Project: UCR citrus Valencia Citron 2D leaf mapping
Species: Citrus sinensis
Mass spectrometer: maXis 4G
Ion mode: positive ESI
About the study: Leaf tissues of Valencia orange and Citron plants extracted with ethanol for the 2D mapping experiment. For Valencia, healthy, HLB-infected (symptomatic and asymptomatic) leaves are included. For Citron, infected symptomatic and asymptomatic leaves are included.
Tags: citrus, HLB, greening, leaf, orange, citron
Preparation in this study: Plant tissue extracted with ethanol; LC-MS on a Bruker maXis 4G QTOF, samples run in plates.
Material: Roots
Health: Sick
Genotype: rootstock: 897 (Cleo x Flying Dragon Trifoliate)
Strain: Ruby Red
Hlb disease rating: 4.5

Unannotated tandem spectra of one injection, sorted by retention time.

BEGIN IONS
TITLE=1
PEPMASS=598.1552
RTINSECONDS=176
273.0588 999
580.1406 449
598.1519 195
274.0605 166
258.0341 132
177.0335 107
451.1012 81
243.1038 76
231.0399 72
581.1470 65
305.0320 57
337.1002 52
230.0399 52
505.1114 47
275.0557 41
331.0543 41
306.0728 40
189.0539 37
131.0466 36
199.0706 34
199.0406 31
END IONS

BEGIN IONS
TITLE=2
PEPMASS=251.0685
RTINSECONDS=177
248.1302 999
234.9457 853
189.0581 731
229.9915 658
140.9807 609
118.0726 585
160.0966 585
230.9279 585
123.0233 512
178.9970 487
201.0017 463
216.9444 439
229.0784 414
230.0462 317
198.9273 268
END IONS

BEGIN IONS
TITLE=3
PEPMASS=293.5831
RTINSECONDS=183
224.1054 999
105.0327 549
158.9971 357
243.0157 357
175.0260 354
191.0261 328
217.0383 241
177.0091 181
251.0612 170
225.1102 164
245.0827 139
269.0813 127
195.0159 122
176.0273 119
200.9993 113
252.0942 110
261.0262 110
258.9973 102
274.0607 91
106.0335 88
219.0208 88
235.0390 88
157.0178 85
147.0993 82
231.0229 82
237.0110 82
283.0989 82
174.9897 79
END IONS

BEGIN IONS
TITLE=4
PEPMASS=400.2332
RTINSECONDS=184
400.2320 999
177.0543 157
155.0917 65
145.0290 51
242.0800 41
138.0939 40
298.1645 40
136.0757 37
139.0915 37
172.0975 36
398.2271 31
287.2891 30
135.0467 27
222.0501 27
318.0803 27
393.1103 26
122.0314 26
266.9046 26
306.9833 26
105.0366 25
130.0740 25
227.0853 24
269.0383 24
300.9203 23
291.0441 22
316.1711 22
343.1625 22
143.0717 21
END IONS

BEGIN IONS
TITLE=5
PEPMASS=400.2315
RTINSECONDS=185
400.2331 999
177.0551 176
298.1633 139
308.1377 139
172.0985 102
384.1844 79
368.1683 61
145.0292 60
242.0825 56
299.1647 55
348.9857 53
115.0391 50
290.9023 50
359.0077 48
158.9960 47
326.9323 47
368.9279 47
177.1211 45
212.1453 45
269.9097 45
295.0760 44
359.1621 44
136.0740 40
159.1151 40
188.0266 40
358.8900 40
380.0969 40
231.8735 39
END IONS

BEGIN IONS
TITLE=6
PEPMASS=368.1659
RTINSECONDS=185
368.1678 999
359.1614 960
350.1547 610
207.0643 187
359.6641 179
366.2217 84
121.0968 79
122.0995 79
341.1517 72
253.0878 68
237.0326 65
157.1031 63
219.0179 63
195.1024 61
336.0904 55
366.2565 55
133.0982 54
351.1077 50
177.0022 49
360.1568 48
329.1415 47
324.1280 46
359.0495 46
81.0281 44
123.0766 44
328.1549 44
165.0755 43
284.8432 43
END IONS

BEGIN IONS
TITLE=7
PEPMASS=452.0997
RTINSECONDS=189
288.0859 999
203.0703 833
273.0636 695
450.1389 435
245.0765 355
230.0404 148
274.0689 148
289.0894 130
400.1785 104
412.0980 104
175.0384 102
107.0453 95
176.0684 81
208.0251 81
371.6766 81
204.0749 77
226.1102 77
379.2340 73
242.0830 71
399.2277 71
227.0555 69
271.0683 69
429.1192 69
177.0681 67
363.1071 65
398.7172 63
150.0524 59
325.0342 59
END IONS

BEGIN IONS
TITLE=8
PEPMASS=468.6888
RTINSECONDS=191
468.6893 999
130.0635 227
460.1718 157
304.0793 116
289.0520 72
460.6768 63
421.1567 62
237.0909 56
466.1353 51
391.1439 45
411.1681 44
419.1724 43
271.0471 42
377.1536 41
404.1656 40
305.0780 38
452.1846 38
178.1232 37
261.0756 37
467.1625 37
353.1526 36
259.0981 35
132.0705 34
336.7652 34
188.0329 33
261.1148 33
415.1154 33
351.0090 32
END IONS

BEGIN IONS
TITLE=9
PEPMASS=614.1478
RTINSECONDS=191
614.1443 999
207.0666 678
273.0582 673
249.0338 484
177.0316 348
580.1434 286
307.0793 282
201.0547 273
305.0318 264
231.0453 251
234.1067 246
259.0965 246
288.0659 242
289.0534 238
581.1617 238
306.0839 216
185.0383 185
274.0600 185
319.0297 180
251.0341 176
522.1133 176
155.0824 172
483.7830 167
573.2334 167
224.1031 163
298.0794 163
169.0128 158
295.0923 158
END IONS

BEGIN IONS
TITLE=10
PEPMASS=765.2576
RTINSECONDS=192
701.2184 999
702.2175 258
439.2128 212
483.2065 177
537.1835 158
719.2275 157
581.1772 156
457.2265 137
501.2224 123
703.2182 115
465.1953 102
421.2018 98
493.1575 83
440.2159 70
720.2403 69
413.1865 59
539.1711 58
511.1682 57
599.1873 54
742.2423 54
383.1912 54
512.1757 52
519.2269 48
563.1649 48
762.2963 48
369.1585 45
458.2303 44
484.2087 44
END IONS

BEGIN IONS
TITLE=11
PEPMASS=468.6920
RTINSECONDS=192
468.6906 999
130.0645 253
459.6861 103
460.1848 93
84.0494 89
455.2023 85
467.1870 78
255.1028 77
219.1034 75
450.0330 73
241.0535 71
419.1632 69
433.2683 68
287.1287 66
356.0229 66
242.0427 62
203.1912 61
155.0546 59
182.0544 57
284.0961 57
324.0758 57
159.0277 55
342.0771 55
127.0108 53
204.0374 53
270.1387 53
321.8896 53
362.1202 53
END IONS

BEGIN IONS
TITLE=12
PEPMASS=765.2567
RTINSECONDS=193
701.2130 999
702.2158 284
439.2180 179
483.2096 126
457.2199 102
493.1569 86
501.2099 82
519.1769 78
465.2010 77
455.2175 69
413.2396 63
703.2213 63
421.2053 62
581.1763 62
641.2038 56
529.1541 54
511.1698 51
363.1931 50
431.2162 50
485.2154 49
538.1901 48
582.1648 48
484.2137 44
365.1008 43
742.2336 43
421.1402 42
517.1713 42
662.4164 41
END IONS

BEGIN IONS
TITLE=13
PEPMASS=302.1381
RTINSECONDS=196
302.1376 999
218.0433 577
234.0695 355
233.0692 210
259.1004 194
252.1030 191
162.0519 187
270.1092 185
184.0754 178
174.0544 148
224.1052 138
198.0520 104
219.0443 97
273.0830 97
283.0432 95
259.0534 83
125.0992 81
116.0496 78
166.0665 76
145.0499 72
209.0884 69
229.0468 69
226.0907 65
242.1125 65
145.1038 62
193.0909 62
226.0450 62
254.1528 62
END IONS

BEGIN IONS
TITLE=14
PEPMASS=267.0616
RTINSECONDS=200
267.0590 999
148.1127 186
206.1152 186
184.1117 176
216.9748 147
224.9749 147
231.0389 147
243.0904 142
221.0966 132
152.9491 113
238.1289 98
198.9902 83
107.0871 78
157.9951 78
265.0778 73
161.1096 54
END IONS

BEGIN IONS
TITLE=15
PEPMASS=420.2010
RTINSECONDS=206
420.2005 999
105.0307 135
172.0971 117
298.1628 110
138.0912 90
155.0874 34
226.9714 32
136.0768 30
372.9587 27
362.1724 25
383.0721 25
155.0258 24
300.7368 24
389.8583 24
145.1007 22
302.0715 22
272.8847 21
274.0567 21
308.1366 21
411.0615 21
219.9037 20
237.0325 20
238.0411 20
301.0544 20
303.0069 20
412.1135 20
418.1911 20
280.1510 20
END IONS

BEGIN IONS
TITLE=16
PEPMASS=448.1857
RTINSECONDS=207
448.1849 999
127.0366 155
145.0501 136
85.0284 121
336.1583 88
367.6526 82
327.1526 72
97.0279 71
368.1694 69
177.0214 67
159.0240 63
242.1135 63
128.0623 62
367.1559 58
203.0699 57
207.0591 55
109.0297 50
275.1124 49
209.1478 46
147.1142 44
150.0193 44
358.6633 44
380.8432 44
260.0336 41
323.0576 40
407.1674 40
83.0103 38
239.1373 38
END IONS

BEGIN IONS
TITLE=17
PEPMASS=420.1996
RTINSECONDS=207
420.2032 999
105.0321 297
172.0965 184
136.0743 142
251.0497 119
289.0513 84
298.1745 73
216.8513 71
377.7113 69
325.1091 63
291.0710 55
303.9899 55
207.0690 54
379.0907 54
138.0730 48
160.9780 48
245.0563 48
285.0917 48
133.0884 46
141.0540 46
243.0562 44
261.0575 44
297.0583 44
118.0669 42
129.0067 42
134.1021 42
149.0937 42
153.1286 42
END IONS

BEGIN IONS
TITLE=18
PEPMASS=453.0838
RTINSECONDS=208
203.0690 999
245.0808 554
204.0722 203
175.0390 167
246.0877 57
453.0797 55
187.0410 40
229.0844 35
259.0438 34
144.0584 33
205.0746 33
91.0559 31
450.2027 31
END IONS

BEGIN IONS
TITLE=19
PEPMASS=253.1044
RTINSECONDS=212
253.1054 999
137.0564 442
123.0428 380
179.0652 324
219.0044 134
85.0280 115
239.0460 111
241.9389 111
157.0849 105
121.0617 92
203.1796 79
234.9302 79
164.0869 72
235.9471 72
159.0627 69
197.0759 69
234.9552 65
229.9950 62
203.9120 59
176.0408 56
229.9389 43
END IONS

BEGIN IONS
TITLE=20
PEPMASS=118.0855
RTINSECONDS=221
118.0854 999
115.4968 73
END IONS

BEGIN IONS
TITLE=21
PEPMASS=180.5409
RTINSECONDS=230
178.0375 999
169.0341 741
160.0297 279
128.0634 222
176.9833 205
161.0221 196
174.9881 175
170.0150 148
163.1046 131
152.1491 118
115.0099 109
151.0271 96
96.9694 92
168.0426 92
156.0563 87
171.0426 70
END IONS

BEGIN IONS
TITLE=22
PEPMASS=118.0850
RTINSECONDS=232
118.0860 999
105.5223 168
112.9557 53
END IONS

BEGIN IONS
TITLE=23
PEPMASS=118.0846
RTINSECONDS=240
118.0862 999
115.5041 120
96.5319 105
END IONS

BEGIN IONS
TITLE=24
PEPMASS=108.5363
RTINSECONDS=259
96.0091 999
87.0023 859
88.0200 506
99.0107 436
END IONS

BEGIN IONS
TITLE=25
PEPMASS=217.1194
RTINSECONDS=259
217.1190 999
193.0585 180
179.0429 109
128.0607 61
162.0123 61
184.0512 59
211.0774 55
142.0475 54
152.9330 52
194.9440 52
151.9407 50
161.0600 50
133.0331 48
170.0419 48
175.0277 48
185.8081 48
199.0859 48
167.0369 46
200.0354 35
158.9658 33
END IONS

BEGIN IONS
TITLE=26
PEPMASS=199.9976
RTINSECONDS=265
199.9949 999
176.9834 322
158.9685 252
140.9617 233
198.0774 219
158.0011 205
194.9935 187
189.0789 168
196.0751 163
143.0448 159
106.9927 140
177.9841 126
107.8740 117
112.9909 112
172.0459 112
84.9574 107
174.9709 98
186.0326 98
174.9519 93
195.9839 93
116.9713 89
181.9793 89
125.0010 75
185.0398 56
END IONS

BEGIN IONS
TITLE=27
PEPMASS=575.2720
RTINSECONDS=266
302.1362 999
296.1266 913
280.1551 359
220.1338 221
297.1240 174
303.1368 155
192.1376 122
160.1116 68
302.0930 64
281.1551 58
349.1330 54
248.1282 49
461.8098 48
109.0255 45
298.1326 45
148.1106 41
299.1304 39
446.8520 38
229.0785 36
385.1657 35
399.1336 32
196.0171 31
END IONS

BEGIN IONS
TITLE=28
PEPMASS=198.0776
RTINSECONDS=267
198.0783 999
174.9746 657
192.1363 614
189.2373 352
176.9807 281
144.0753 238
158.0000 238
156.9613 219
178.0739 205
192.9866 157
194.0517 157
170.0728 138
189.0736 128
160.0758 124
173.9500 124
176.1077 124
158.0232 114
162.1237 109
175.9671 109
192.9323 105
188.1046 100
139.9538 95
127.9804 86
174.9386 86
END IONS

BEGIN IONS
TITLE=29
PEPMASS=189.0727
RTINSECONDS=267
160.1090 999
187.0737 542
148.9711 456
174.0349 419
161.1155 407
145.9884 370
161.0806 345
119.0517 333
173.0597 308
149.9621 296
165.0522 296
148.1158 247
147.1154 234
176.1046 222
END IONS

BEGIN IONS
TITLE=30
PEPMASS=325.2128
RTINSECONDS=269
280.1526 999
192.1375 833
105.0317 584
220.1356 557
248.1307 352
160.1131 325
221.1320 261
193.1421 213
281.1562 137
297.1151 127
106.0362 125
202.1219 95
271.0945 90
134.0915 80
135.1022 76
255.0681 75
146.0898 61
252.0510 56
298.1100 56
211.0725 54
132.0571 51
146.0381 51
200.0484 47
263.0256 46
137.0582 44
161.1151 44
282.0577 44
191.0976 42
END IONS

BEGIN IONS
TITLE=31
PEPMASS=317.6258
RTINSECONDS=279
283.1026 999
238.1048 380
252.1019 231
135.0778 150
208.0930 136
202.0749 120
217.0993 114
162.0518 101
231.0874 98
213.0832 95
291.0811 90
229.0943 87
265.0886 85
279.1778 83
155.0546 79
243.0986 77
235.0781 73
164.0634 70
239.0723 70
172.0882 68
230.0873 67
136.0848 65
197.0801 65
254.1128 62
201.0861 61
211.0910 61
123.1133 59
189.0677 55
END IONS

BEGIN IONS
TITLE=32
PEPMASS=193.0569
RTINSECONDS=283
170.0393 999
179.0465 906
161.0376 475
152.0307 288
124.0371 268
193.0606 248
184.0553 231
161.1860 211
124.0861 142
160.0190 142
188.9622 134
155.0805 126
183.0774 126
133.0400 122
158.0939 118
165.0248 118
128.0184 114
171.0764 114
185.0641 114
170.9700 102
176.8119 102
115.0447 97
127.0556 97
171.0489 93
165.0679 73
181.0900 73
128.0643 69
135.0328 69
END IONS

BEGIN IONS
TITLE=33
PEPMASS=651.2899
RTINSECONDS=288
337.1412 999
338.1418 210
337.1032 134
END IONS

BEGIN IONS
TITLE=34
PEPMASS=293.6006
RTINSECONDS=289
175.0389 999
282.0934 963
251.0901 225
229.0892 213
283.0855 205
213.0726 178
260.0988 174
291.1008 174
215.0653 170
189.0563 162
271.0933 158
282.2935 150
195.0692 142
147.0313 138
275.0951 130
279.0671 126
97.0663 122
180.9501 118
213.0431 118
250.9409 118
169.1031 103
175.0890 103
267.1072 103
282.1489 103
173.0478 99
81.0302 95
194.1064 95
245.0891 95
END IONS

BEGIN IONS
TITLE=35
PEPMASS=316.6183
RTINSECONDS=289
282.0926 999
294.1050 295
175.0395 176
273.0872 137
297.1466 137
291.1004 105
149.0612 94
206.0837 72
305.1077 71
214.0713 64
283.0990 57
251.0907 55
242.0828 50
216.0875 50
260.0966 47
158.1038 44
207.0835 44
178.0803 43
238.0874 43
291.0661 42
211.0870 42
296.1042 42
172.0694 40
224.0861 39
215.0826 38
229.0968 37
237.0991 36
246.0853 36
END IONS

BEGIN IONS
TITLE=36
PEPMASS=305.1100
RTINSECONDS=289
282.0911 999
302.0921 569
296.1036 315
266.1151 280
134.0603 270
273.0904 240
283.1145 230
288.1264 190
261.1069 175
172.1202 170
226.0617 165
155.0890 155
183.0564 155
190.1063 150
197.0317 150
243.0892 150
274.1411 145
276.0774 145
287.2328 145
181.0537 140
217.0661 140
289.0484 140
294.1055 140
161.1244 135
170.1149 135
189.0992 135
190.9580 135
191.0641 135
END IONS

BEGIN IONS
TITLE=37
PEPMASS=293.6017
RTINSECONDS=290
282.0995 999
251.0678 670
175.0363 324
273.0931 301
238.0853 290
255.0992 290
291.1057 238
175.0701 221
252.0750 199
285.0907 193
213.0520 187
237.0078 187
217.0852 182
219.0926 176
123.0784 170
137.0539 170
292.0831 165
129.0682 159
208.0536 159
215.0875 159
278.1047 153
227.0704 148
246.0974 148
213.1184 142
133.1067 136
144.0896 136
159.0219 136
264.0848 136
END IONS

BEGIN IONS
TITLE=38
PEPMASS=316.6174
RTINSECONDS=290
282.0939 999
294.1009 197
273.0909 131
149.0581 100
251.0923 84
200.0786 59
268.0797 52
305.1057 50
242.0919 49
95.0114 47
81.0332 46
161.0612 42
286.0957 42
176.0798 41
296.0966 41
238.0834 41
285.0878 41
260.1006 40
216.0713 39
177.0709 37
215.0683 37
208.0718 37
229.0880 37
241.1206 35
292.1149 34
273.0414 33
175.0412 31
END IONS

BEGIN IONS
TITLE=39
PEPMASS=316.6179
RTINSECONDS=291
282.0938 999
149.0593 383
291.0979 224
282.0486 144
186.0775 128
294.0961 117
213.0885 107
283.0997 103
295.1025 101
305.1006 100
95.0114 98
303.0994 98
285.0972 92
290.0905 90
179.0697 88
207.0857 88
168.0613 80
304.1100 80
284.7704 75
288.7069 67
171.1237 65
143.0233 63
147.0365 61
215.0279 61
227.0809 61
241.0980 61
95.0508 59
204.9375 59
END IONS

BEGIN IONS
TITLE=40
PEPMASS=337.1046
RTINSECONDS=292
337.1033 999
282.0956 165
294.9158 118
282.1827 97
301.9780 80
149.0529 72
305.1129 70
238.0959 68
304.0820 68
221.0494 66
238.1276 66
291.0881 66
292.1155 66
317.1138 66
197.0642 64
95.0475 62
195.0939 62
270.0758 62
299.0481 62
315.0985 62
234.0955 58
321.0938 58
269.9203 56
276.8990 56
219.0811 54
327.9229 54
201.0916 52
291.0176 52
END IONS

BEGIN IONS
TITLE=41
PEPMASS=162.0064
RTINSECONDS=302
142.9857 999
119.0826 555
105.0678 492
119.0751 492
84.9581 365
139.9752 333
152.0308 333
150.9737 285
114.0453 206
END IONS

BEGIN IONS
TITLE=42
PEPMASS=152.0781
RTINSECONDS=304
129.0612 999
152.0787 728
133.0585 305
140.0352 305
110.0040 288
138.0662 271
108.0379 245
110.0693 186
130.0133 161
123.0211 135
END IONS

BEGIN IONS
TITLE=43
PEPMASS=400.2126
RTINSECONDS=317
400.2112 999
243.1016 640
355.1562 229
255.1061 160
189.0521 104
201.0568 73
173.0607 68
244.0908 65
380.0486 59
358.0934 55
368.8722 55
348.1150 45
256.1025 44
370.0092 42
187.0982 41
307.0923 41
310.9171 41
398.1396 38
215.1061 37
316.8907 37
323.0666 37
171.0448 36
202.0250 36
243.0303 35
273.0802 35
215.0628 33
385.3091 33
176.0495 32
END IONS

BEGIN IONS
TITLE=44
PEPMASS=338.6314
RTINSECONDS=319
337.1042 999
98.9764 220
116.9861 210
221.0996 130
225.0626 121
134.9964 117
243.1025 112
295.1111 106
234.0978 103
176.0230 81
220.0947 81
158.0138 78
131.0840 67
183.0363 62
195.0665 62
259.1171 62
140.0003 60
296.9122 60
317.3905 59
135.0776 57
171.0533 57
221.1632 57
152.0575 55
268.0933 55
238.9406 54
241.1063 52
169.1001 51
204.0754 51
END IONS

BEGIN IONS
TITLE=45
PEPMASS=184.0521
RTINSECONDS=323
170.0412 999
179.0444 717
182.0505 339
161.0347 266
184.0486 141
168.0559 111
165.0645 107
143.0170 103
157.0618 98
128.0619 95
129.0723 82
155.0775 82
113.9659 80
159.9678 75
171.0432 75
180.0500 71
181.0141 62
132.0187 61
147.0397 54
137.0266 48
152.0706 46
152.0333 45
161.9739 45
154.0789 43
END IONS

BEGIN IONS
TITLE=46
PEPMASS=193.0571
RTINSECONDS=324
170.0413 999
179.0458 586
161.0354 362
193.0566 193
152.0312 113
162.0364 107
181.0327 98
133.0410 92
166.9111 82
132.0314 75
183.0834 69
181.8111 67
153.0686 65
174.2007 63
147.0178 61
188.0385 61
190.0600 57
101.0821 55
190.9827 54
130.0687 52
157.0670 52
180.0499 52
184.0492 50
185.0694 50
115.0540 48
179.0090 48
123.9642 46
139.0206 46
END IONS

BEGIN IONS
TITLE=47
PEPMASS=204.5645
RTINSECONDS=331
192.0360 999
172.0234 596
182.0503 436
193.0580 342
114.9749 254
160.0145 254
171.0400 248
147.1085 232
183.0341 221
187.0405 210
139.9848 199
171.9282 199
191.0642 199
164.0388 177
134.0167 166
113.0535 155
109.0988 149
143.0241 149
105.0684 144
184.0501 144
157.0603 138
170.0483 132
203.0324 132
146.9618 127
172.0909 127
115.0446 121
161.0341 121
161.1351 121
END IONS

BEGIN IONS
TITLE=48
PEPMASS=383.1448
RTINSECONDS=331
383.1434 999
371.1055 590
266.0697 546
257.0648 223
275.0735 192
380.1146 176
229.0877 138
303.0532 130
362.1039 121
285.0398 64
248.0613 62
372.1088 62
321.0609 57
213.0539 50
267.0345 47
284.0792 37
155.0839 35
381.1143 34
188.0424 33
187.0337 32
185.0625 32
257.2513 29
313.1419 26
225.0437 24
281.0708 24
161.0320 23
175.0364 21
371.3507 20
END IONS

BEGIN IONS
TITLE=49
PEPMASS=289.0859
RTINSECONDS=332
275.0754 999
266.0676 688
229.0851 266
257.0639 169
285.0408 120
251.0651 117
211.0736 114
175.0381 98
267.0703 47
248.0618 46
269.0804 43
187.0330 43
276.0763 36
END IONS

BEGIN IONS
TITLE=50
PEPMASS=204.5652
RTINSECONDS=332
192.0379 999
161.0353 843
193.0587 687
170.0408 531
160.0111 468
185.0575 429
181.0818 398
161.0642 359
164.0310 297
182.0512 265
131.9778 250
126.0459 242
182.0322 242
164.9699 234
184.0381 234
148.9967 226
108.9572 211
172.0300 203
142.0770 195
107.0725 187
190.1056 187
119.0929 180
139.9823 156
128.9487 148
151.0517 148
95.0874 133
161.1089 133
186.9207 133
END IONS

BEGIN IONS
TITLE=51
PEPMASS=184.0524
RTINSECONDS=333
170.0415 999
161.0352 613
182.0540 251
152.0300 234
179.0453 230
159.9711 176
184.0505 115
157.0682 91
142.0478 89
172.0325 80
180.0202 76
173.0393 74
162.0414 67
154.0272 63
134.0187 61
145.0252 61
131.0538 59
96.9900 56
106.0219 54
118.9398 54
178.8110 52
133.0400 48
153.0661 48
179.0062 48
113.9664 46
155.0826 45
166.0632 45
165.1597 43
END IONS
